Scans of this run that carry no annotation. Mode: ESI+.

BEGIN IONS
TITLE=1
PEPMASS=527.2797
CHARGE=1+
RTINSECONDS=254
480.1551 1
481.1550 1
509.2677 3
527.2787 100
END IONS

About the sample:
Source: Alternaria
Acquired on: Q Exactive
This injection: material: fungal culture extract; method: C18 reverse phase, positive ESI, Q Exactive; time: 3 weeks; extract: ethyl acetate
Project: Chemical and Genetic Fungal Diversity
Accession: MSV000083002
